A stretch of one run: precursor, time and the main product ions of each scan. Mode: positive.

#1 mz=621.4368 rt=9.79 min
```text
135.001, 29
158.966, 45
174.937, 27
200.946, 58
203.109, 26
216.919, 131
226.953, 115
236.103, 30
249.150, 26
253.146, 30
264.121, 25
336.924, 55
362.940, 32
394.887, 26
404.920, 64
430.924, 27
441.294, 25
472.904, 31
473.900, 30
504.386, 31
619.421, 26
621.432, 999
```

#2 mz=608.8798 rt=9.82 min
```text
158.956, 158
200.951, 789
226.952, 549
226.977, 116
243.941, 125
270.976, 163
290.115, 114
328.992, 114
336.929, 999
338.939, 123
345.200, 114
357.161, 120
362.940, 114
393.303, 174
404.912, 470
405.832, 134
430.918, 185
469.363, 134
472.905, 210
538.385, 118
605.441, 129
606.419, 136
```

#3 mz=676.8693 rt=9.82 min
```text
158.968, 153
200.951, 344
226.952, 298
265.965, 132
298.838, 163
329.173, 114
333.951, 191
335.030, 140
336.926, 999
338.928, 148
362.920, 207
382.872, 114
403.946, 116
404.916, 686
421.327, 122
430.917, 189
436.866, 135
472.909, 168
476.183, 137
539.928, 150
562.722, 116
566.904, 116
```

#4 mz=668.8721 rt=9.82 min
```text
90.976, 198
149.019, 191
158.964, 250
189.058, 204
197.969, 188
200.960, 195
216.920, 198
226.950, 999
242.929, 277
289.174, 195
294.946, 267
347.222, 195
362.923, 191
381.156, 218
394.948, 195
404.922, 198
422.870, 221
430.921, 303
469.200, 211
498.908, 303
566.899, 237
665.591, 198
```

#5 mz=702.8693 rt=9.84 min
```text
158.964, 176
200.956, 35
226.951, 999
228.956, 31
242.923, 58
293.073, 32
294.939, 87
295.938, 32
298.928, 33
362.928, 255
362.987, 34
363.930, 32
430.913, 174
431.931, 44
498.897, 47
568.839, 33
637.264, 33
637.445, 31
700.600, 31
```

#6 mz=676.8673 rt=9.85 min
```text
150.129, 88
158.963, 322
200.951, 999
226.949, 175
228.957, 82
239.958, 106
252.878, 111
252.973, 78
265.967, 128
266.999, 103
294.943, 77
319.112, 93
336.930, 406
339.042, 92
362.933, 168
404.924, 329
407.956, 90
430.914, 137
447.913, 110
513.332, 83
540.443, 78
634.795, 95
```

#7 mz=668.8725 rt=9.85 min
```text
158.968, 173
226.951, 999
228.960, 153
297.265, 161
326.900, 155
342.883, 141
362.929, 322
378.903, 181
394.969, 141
396.879, 135
430.908, 432
430.968, 135
431.913, 150
432.932, 164
445.096, 135
464.886, 179
468.881, 167
498.904, 187
508.240, 144
530.862, 150
566.898, 141
666.552, 153
```

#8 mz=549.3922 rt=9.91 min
```text
135.118, 75
142.940, 57
158.966, 53
200.941, 62
239.960, 76
250.894, 68
256.209, 51
302.219, 60
307.113, 52
343.140, 57
396.920, 82
423.452, 52
488.505, 63
494.089, 55
529.454, 61
531.590, 57
546.371, 50
547.283, 50
547.319, 68
547.347, 51
547.430, 48
549.396, 999
```

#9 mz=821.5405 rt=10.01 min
```text
174.935, 146
179.028, 168
200.965, 196
226.947, 613
265.959, 177
289.149, 131
336.914, 137
401.931, 137
404.913, 202
463.195, 137
466.249, 146
474.910, 146
488.890, 202
498.890, 140
532.865, 137
566.859, 137
570.867, 199
625.843, 171
634.865, 177
666.852, 137
755.501, 143
821.541, 999
```

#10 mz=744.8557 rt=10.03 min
```text
158.962, 360
226.950, 999
265.966, 372
278.168, 230
362.933, 385
401.941, 326
404.918, 878
405.325, 234
406.913, 222
430.917, 368
469.917, 364
472.904, 987
540.890, 519
541.883, 326
542.917, 213
608.871, 380
609.903, 242
650.846, 230
676.874, 318
732.053, 268
741.479, 297
741.517, 230
```

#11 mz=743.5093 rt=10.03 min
```text
129.989, 129
184.071, 194
198.969, 161
200.952, 999
226.948, 787
242.931, 131
265.959, 512
310.936, 131
321.946, 149
336.923, 517
381.920, 136
401.935, 257
402.928, 141
404.828, 154
404.911, 504
405.205, 139
405.917, 179
446.900, 164
531.308, 126
540.971, 141
541.823, 139
743.514, 409
```

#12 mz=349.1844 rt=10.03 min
```text
158.970, 985
193.073, 999
216.064, 750
279.118, 602
292.134, 632
301.101, 309
332.236, 676
347.261, 382
```

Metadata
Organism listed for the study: Scleractinia
Acquired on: maXis
Preparation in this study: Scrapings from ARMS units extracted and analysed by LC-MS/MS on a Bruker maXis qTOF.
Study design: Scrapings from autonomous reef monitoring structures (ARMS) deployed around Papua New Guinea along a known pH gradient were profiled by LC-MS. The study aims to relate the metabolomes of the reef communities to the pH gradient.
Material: ARMS unit scrapings
Method: maXis qTOF LC-MS
Setting: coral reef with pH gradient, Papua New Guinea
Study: Papua New Guinea pH gradient ARMS
Tags: marine, coral, ARMS
